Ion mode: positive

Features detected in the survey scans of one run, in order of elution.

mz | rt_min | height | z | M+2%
111.982 | 10.34 | 2.3e1 | - | -
705.329 | 10.34 | 2.1e1 | - | -
405.338 | 10.34 | 1.6e1 | - | -
335.260 | 10.35 | 6.5e1 | - | -
569.241 | 10.35 | 1.8e1 | - | -
390.325 | 10.36 | 5.4e1 | - | -
366.150 | 10.36 | 4.8e1 | - | -
368.649 | 10.38 | 1.5e1 | - | -
367.651 | 10.38 | 3.3e1 | - | -
169.976 | 10.39 | 1.6e1 | - | -
390.330 | 10.41 | 4.5e1 | - | -
404.338 | 10.42 | 4.6e1 | - | -
139.984 | 10.42 | 3.7e1 | - | -
186.960 | 10.43 | 3.8e1 | - | -
115.963 | 10.43 | 2.2e1 | - | -
241.892 | 10.44 | 2.4e1 | - | -
111.520 | 10.45 | 2.5e1 | - | -
143.963 | 10.47 | 2.5e1 | - | -
112.515 | 10.48 | 1.5e1 | - | -
128.954 | 10.50 | 5.1e1 | - | -
452.240 | 10.50 | 2.3e1 | - | -
110.020 | 10.51 | 4.2e1 | - | -
139.987 | 10.51 | 3.7e1 | - | -
184.986 | 10.51 | 2.6e1 | - | -
731.287 | 10.52 | 6.6e1 | - | -
617.249 | 10.52 | 2.4e1 | - | -
701.358 | 10.52 | 1.8e1 | - | -
367.655 | 10.53 | 2.3e1 | - | -
128.953 | 10.54 | 3.9e1 | - | -
112.519 | 10.55 | 1.6e1 | - | -
143.959 | 10.56 | 2.3e1 | - | -
715.317 | 10.56 | 1.7e1 | - | -
696.406 | 10.57 | 2.1e1 | - | -
112.962 | 10.57 | 1.6e1 | - | -
568.238 | 10.57 | 1.6e1 | - | -
497.311 | 10.58 | 4.8e1 | - | -
704.845 | 10.60 | 3.4e1 | - | -
262.232 | 10.60 | 2.3e1 | - | -
731.782 | 10.60 | 1.6e1 | - | -
678.390 | 10.60 | 1.7e1 | - | -
279.235 | 10.60 | 1.6e1 | - | -
704.325 | 10.61 | 5.6e1 | - | -
368.143 | 10.61 | 5.6e1 | - | -
286.125 | 10.61 | 3.0e1 | - | -
569.254 | 10.61 | 2.8e1 | - | -
728.292 | 10.61 | 2.4e1 | - | -
734.304 | 10.61 | 2.0e1 | - | -
366.149 | 10.62 | 3.8e1 | 2 | -
111.983 | 10.62 | 1.6e1 | - | -
515.324 | 10.63 | 6.3e1 | - | -
243.212 | 10.63 | 3.4e1 | - | -
709.420 | 10.63 | 2.0e1 | - | -
139.991 | 10.64 | 3.3e1 | - | -
286.627 | 10.64 | 1.5e1 | - | -
368.640 | 10.65 | 2.5e1 | - | -
1152.668 | 10.65 | 1.4e1 | - | -
115.965 | 10.65 | 2.4e1 | - | -
571.245 | 10.65 | 2.0e1 | - | -
468.304 | 10.69 | 2.9e1 | - | -
275.204 | 10.69 | 2.2e1 | - | -
493.272 | 10.70 | 2.0e1 | - | -
469.142 | 10.71 | 2.0e1 | - | -
139.987 | 10.72 | 3.9e1 | - | -
130.969 | 10.73 | 4.1e1 | - | -
617.250 | 10.73 | 3.6e1 | - | -
139.991 | 10.73 | 3.3e1 | - | -
287.623 | 10.75 | 2.4e1 | - | -
492.278 | 10.76 | 7.7e1 | - | -
452.238 | 10.76 | 5.2e1 | - | -
412.210 | 10.76 | 3.3e1 | - | -
286.617 | 10.77 | 2.9e1 | - | -
277.623 | 10.79 | 1.5e1 | - | -
182.984 | 10.81 | 2.7e1 | - | -
111.521 | 10.82 | 3.6e1 | - | -
154.995 | 10.83 | 2.3e1 | - | -
111.982 | 10.84 | 2.1e1 | - | -
184.988 | 10.85 | 2.9e1 | - | -
113.017 | 10.85 | 1.8e1 | - | -
130.968 | 10.87 | 3.7e1 | - | -
140.997 | 10.87 | 2.0e1 | - | -
112.520 | 10.87 | 1.9e1 | - | -
102.094 | 10.89 | 1.7e1 | - | -
159.967 | 10.90 | 1.8e1 | - | -
241.887 | 10.91 | 1.8e1 | - | -
278.217 | 10.92 | 6.8e1 | - | -
143.962 | 10.92 | 2.9e1 | - | -
139.988 | 10.92 | 3.9e1 | - | -
112.515 | 10.93 | 1.9e1 | - | -
333.138 | 10.95 | 1.9e1 | - | -
494.337 | 10.95 | 1.7e1 | - | -
578.287 | 10.95 | 1.6e1 | - | -
155.000 | 10.96 | 2.4e1 | - | -
140.997 | 10.98 | 1.7e1 | - | -
102.091 | 10.98 | 1.6e1 | - | -
351.153 | 10.98 | 2.8e1 | - | -
186.964 | 10.99 | 3.9e1 | - | -
139.985 | 10.99 | 3.9e1 | - | -
115.965 | 10.99 | 2.7e1 | - | -
348.142 | 11.00 | 2.9e1 | - | -
494.322 | 11.00 | 2.2e1 | - | -
